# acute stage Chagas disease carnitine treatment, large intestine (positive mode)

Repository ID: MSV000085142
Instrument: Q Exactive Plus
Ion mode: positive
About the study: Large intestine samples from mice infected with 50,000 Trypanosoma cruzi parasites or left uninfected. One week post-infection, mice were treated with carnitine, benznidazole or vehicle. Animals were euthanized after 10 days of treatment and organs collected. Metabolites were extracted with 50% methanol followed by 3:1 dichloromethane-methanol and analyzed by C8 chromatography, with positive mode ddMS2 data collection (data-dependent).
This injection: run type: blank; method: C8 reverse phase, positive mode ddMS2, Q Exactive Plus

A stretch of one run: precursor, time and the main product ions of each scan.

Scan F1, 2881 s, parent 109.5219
strong (>30%): 77.9992 87.0044
weak (<5%): 68.9938 69.0452 72.9375 82.0655 86.0066 90.9480 96.0095 98.0138

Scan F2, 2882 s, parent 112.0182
strong (>30%): 89.0022
medium (5-30%): 69.0453 79.9971 88.0046 95.0243 98.0075 112.0182
weak (<5%): 56.9654 70.0655 94.0402

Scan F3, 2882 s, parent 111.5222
strong (>30%): 88.0046 89.0022
medium (5-30%): 56.9654 78.9993 79.9970 95.0241 97.0098 98.0074
weak (<5%): 69.0452 70.0656

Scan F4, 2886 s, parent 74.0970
strong (>30%): 56.0501 74.0969
medium (5-30%): 57.0341
weak (<5%): 57.0453 57.0704 70.0655

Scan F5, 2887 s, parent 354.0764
strong (>30%): 132.9870 244.0783 354.0757
medium (5-30%): 62.9824 104.0085 104.9924 146.0189 216.0236 226.0676 336.0655

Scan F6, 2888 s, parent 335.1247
strong (>30%): 335.1243
medium (5-30%): 62.9822 64.9779 241.8335 266.8981 304.9389
weak (<5%): 56.9654 69.0704 141.8741 156.8934

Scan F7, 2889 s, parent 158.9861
strong (>30%): 76.9334 90.9769 97.9916 117.9595
medium (5-30%): 58.9611 94.9438 116.0019 134.0122 135.9699 158.9857

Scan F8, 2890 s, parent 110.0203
strong (>30%): 77.9992 87.0044
medium (5-30%): 69.0452
weak (<5%): 68.9938 72.9376 90.9481 96.0095 110.0200

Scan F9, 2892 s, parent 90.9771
strong (>30%): 73.0845
medium (5-30%): 61.0539 65.0389 88.0904

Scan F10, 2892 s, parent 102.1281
strong (>30%): 56.9654 70.0131 79.0183
medium (5-30%): 61.0077 88.0232 102.1279
weak (<5%): 58.0658 72.0812 74.0603 74.0970

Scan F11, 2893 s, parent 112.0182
strong (>30%): 89.0023
medium (5-30%): 69.0452 79.9970 95.0242 98.0075 112.0181
weak (<5%): 70.0656 84.0810 88.0046 94.0400

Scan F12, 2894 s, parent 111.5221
strong (>30%): 88.0046 89.0023
medium (5-30%): 56.9655 78.9994 79.9970 95.0242 97.0098 98.0075
weak (<5%): 69.0452 70.0657

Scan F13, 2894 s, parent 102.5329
strong (>30%): 56.9654 70.0130 79.0182
medium (5-30%): 59.0609
weak (<5%): 60.0812 61.0079 74.0604 74.0968 84.0810 88.0231

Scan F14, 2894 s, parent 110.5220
strong (>30%): 87.0044 88.0045
medium (5-30%): 56.9654 77.9992 78.9994 97.0097
weak (<5%): 69.0452 72.9377 79.0182 90.9479

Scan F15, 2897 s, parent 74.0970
strong (>30%): 56.0502 74.0969
medium (5-30%): 57.0342
weak (<5%): 57.0454 57.0706 70.0656

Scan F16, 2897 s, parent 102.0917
strong (>30%): 56.9654 70.0131 79.0183
medium (5-30%): 61.0079 88.0235 102.0916
weak (<5%): 58.0657 60.0813 74.0968 85.0288

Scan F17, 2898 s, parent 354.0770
strong (>30%): 132.9871 244.0788 354.0761
medium (5-30%): 62.9823 104.0084 104.9924 146.0188 216.0237 226.0680 336.0657

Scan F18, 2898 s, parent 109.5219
strong (>30%): 77.9992 87.0044
medium (5-30%): 69.0453
weak (<5%): 68.0501 68.9939 72.9374 82.0655 86.0066 90.9481 96.0095

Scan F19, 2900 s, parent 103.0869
strong (>30%): 56.9655 59.0610
medium (5-30%): 58.9614 60.0450 70.0130 79.0183 80.0164
weak (<5%): 68.0121 71.0110 91.0280

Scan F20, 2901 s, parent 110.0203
strong (>30%): 77.9992 87.0044
medium (5-30%): 69.0452
weak (<5%): 72.9375 90.9480 93.0446 96.0097 99.0137 110.0203

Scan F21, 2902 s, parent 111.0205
strong (>30%): 88.0045
medium (5-30%): 56.9654 78.9994 97.0097
weak (<5%): 60.0449 79.0182 87.0045 111.0202

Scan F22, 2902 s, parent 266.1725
strong (>30%): 266.1718
medium (5-30%): 56.9653 243.0892
weak (<5%): 58.9609 134.0324 139.9733 225.0425 232.7745 243.0535 254.1543

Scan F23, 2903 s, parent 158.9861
strong (>30%): 76.9334 90.9769 97.9915 117.9595
medium (5-30%): 58.9610 94.9439 116.0019 134.0121 135.9698 158.9857

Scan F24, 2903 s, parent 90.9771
strong (>30%): 73.0846
medium (5-30%): 65.0391

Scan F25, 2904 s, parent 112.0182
strong (>30%): 89.0023
medium (5-30%): 69.0453 79.9971 88.0046 95.0242 98.0075 112.0181
weak (<5%): 70.0656 84.0812 94.0402

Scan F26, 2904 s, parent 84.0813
strong (>30%): 84.0811
medium (5-30%): 56.0501
weak (<5%): 55.0549 57.0535 67.0548 82.0654

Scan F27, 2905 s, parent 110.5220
strong (>30%): 87.0044 88.0046
medium (5-30%): 77.9992 78.9994 97.0098
weak (<5%): 56.9654 69.0453 79.0183 83.0608 96.0095

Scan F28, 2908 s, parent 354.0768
strong (>30%): 132.9870 244.0784 354.0760
medium (5-30%): 62.9824 104.0084 104.9925 146.0188 216.0242 226.0679 336.0653

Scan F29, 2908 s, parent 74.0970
strong (>30%): 56.0502 74.0969
medium (5-30%): 57.0342
weak (<5%): 57.0454 57.0705 70.0657

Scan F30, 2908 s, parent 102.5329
strong (>30%): 56.9654 79.0183
medium (5-30%): 59.0610 61.0078 70.0131
weak (<5%): 58.0657 60.0811 72.0812 74.0969 88.0235

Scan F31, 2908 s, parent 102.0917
strong (>30%): 56.9654 70.0131 79.0183
medium (5-30%): 61.0079 88.0233 102.0915
weak (<5%): 58.0657 60.0813 72.0813 84.0810

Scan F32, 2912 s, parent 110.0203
strong (>30%): 77.9992 87.0044
weak (<5%): 68.9939 69.0453 72.9376 90.9480 96.0096 99.0135 110.0200

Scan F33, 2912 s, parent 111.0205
strong (>30%): 88.0045
medium (5-30%): 78.9994 97.0098
weak (<5%): 56.9654 60.0449 79.0182 83.0608 87.0046 98.9621 111.0200

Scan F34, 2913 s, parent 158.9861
strong (>30%): 76.9334 90.9770 97.9916 117.9596
medium (5-30%): 58.9611 94.9439 116.0020 135.9700 136.0078 158.9858

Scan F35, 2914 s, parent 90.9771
strong (>30%): 65.0390 73.0846
medium (5-30%): 69.8891 81.9542

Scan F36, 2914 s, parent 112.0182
strong (>30%): 89.0023
medium (5-30%): 69.0453 79.9971 88.0046 95.0242 98.0075 112.0181
weak (<5%): 70.0657 94.0401 101.0115

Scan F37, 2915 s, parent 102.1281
strong (>30%): 56.9654 70.0130 79.0183
medium (5-30%): 61.0079 88.0235 102.1279
weak (<5%): 58.0655 60.0813 74.0968 84.0808

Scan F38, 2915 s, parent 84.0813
strong (>30%): 84.0812
medium (5-30%): 56.0502
weak (<5%): 55.0549 57.0535 57.0705 67.0548 82.0656

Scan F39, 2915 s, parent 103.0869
strong (>30%): 56.9654 59.0610
medium (5-30%): 58.9614 70.0129 79.0183 80.0162
weak (<5%): 58.0657 60.0450 71.0111 86.0603

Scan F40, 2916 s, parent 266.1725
strong (>30%): 266.1715
medium (5-30%): 56.9653 243.0900
weak (<5%): 55.0548 64.9779 98.9755 136.0613 186.9809 196.9729 243.0526

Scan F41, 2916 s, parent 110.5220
strong (>30%): 77.9992 87.0044 88.0046
medium (5-30%): 69.0453 78.9993 97.0098
weak (<5%): 56.9654 72.9375 79.0182 90.9479

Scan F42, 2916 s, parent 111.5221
strong (>30%): 88.0045 89.0022
medium (5-30%): 56.9655 78.9993 79.9972 95.0242 97.0098 98.0075
weak (<5%): 69.0451 70.0655

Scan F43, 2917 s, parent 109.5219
strong (>30%): 77.9992 87.0044
medium (5-30%): 69.0452 96.0095
weak (<5%): 72.9375 77.0016 82.0655 86.0066 90.9479 98.0136

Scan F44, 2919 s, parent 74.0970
strong (>30%): 56.0502 74.0969
medium (5-30%): 57.0342
weak (<5%): 57.0454 57.0705 70.0656

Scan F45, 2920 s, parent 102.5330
strong (>30%): 56.9654 70.0131 79.0183
medium (5-30%): 59.0610 69.9725
weak (<5%): 58.9616 59.0069 61.0079 69.9691 88.0234

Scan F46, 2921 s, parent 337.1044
strong (>30%): 64.9779 337.1024
medium (5-30%): 56.9654 62.9824 184.8889 200.9521
weak (<5%): 276.8746 304.6989

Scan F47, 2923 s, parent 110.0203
strong (>30%): 77.9992 87.0044
medium (5-30%): 69.0453
weak (<5%): 68.9939 72.9375 90.9480 96.0097 110.0201

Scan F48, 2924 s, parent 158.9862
strong (>30%): 76.9334 90.9770 97.9916 117.9595
medium (5-30%): 58.9611 94.9438 116.0019 134.0125 135.9699 158.9864

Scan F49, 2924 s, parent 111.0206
strong (>30%): 88.0046
medium (5-30%): 78.9994 97.0098
weak (<5%): 56.9654 60.0450 79.0182 83.0607 87.0045 98.9614 111.0204

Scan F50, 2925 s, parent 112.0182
strong (>30%): 89.0023
medium (5-30%): 69.0453 79.9970 88.0047 95.0243 98.0075 112.0181
weak (<5%): 68.0080 70.0656 84.0812

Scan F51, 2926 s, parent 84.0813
strong (>30%): 84.0812
medium (5-30%): 56.0502
weak (<5%): 55.0549 57.0535 67.0548

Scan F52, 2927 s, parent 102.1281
strong (>30%): 56.9655 70.0131 79.0183
medium (5-30%): 61.0079 88.0233 102.1280
weak (<5%): 58.0658 60.0813 72.0815 74.0968

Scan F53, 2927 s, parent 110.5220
strong (>30%): 87.0044 88.0046
medium (5-30%): 77.9992 78.9994 97.0098
weak (<5%): 56.9654 69.0453 79.0183 83.0609 99.0139

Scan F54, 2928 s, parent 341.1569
strong (>30%): 341.1559
medium (5-30%): 213.0722 237.1091 299.1091
weak (<5%): 57.0704 62.9823 64.9778 73.0385 203.8978 329.6943

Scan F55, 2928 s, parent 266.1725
strong (>30%): 266.1717
weak (<5%): 56.9655 110.0601 134.0325 148.0945 152.8076 225.0442 243.0894

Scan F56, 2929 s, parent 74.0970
strong (>30%): 56.0501 74.0969
medium (5-30%): 57.0341
weak (<5%): 57.0454 57.0706 70.0655

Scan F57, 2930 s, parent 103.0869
strong (>30%): 56.9655 59.0610
medium (5-30%): 58.9614 68.0120 70.0130 79.0183 80.0162
weak (<5%): 69.9044 85.0764 86.0603

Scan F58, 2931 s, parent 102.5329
strong (>30%): 56.9654 79.0184
medium (5-30%): 59.0610 70.0130 88.0237
weak (<5%): 58.0656 60.0814 61.0079 74.0967 84.0812

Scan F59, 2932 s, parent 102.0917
strong (>30%): 56.9654 70.0131 79.0183
medium (5-30%): 61.0079 88.0235 102.0917
weak (<5%): 58.0658 60.0449 60.0814 74.0968

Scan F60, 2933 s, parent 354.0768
strong (>30%): 132.9871 244.0782 354.0763
medium (5-30%): 62.9823 104.0083 104.9924 146.0183 216.0238 226.0678 336.0650
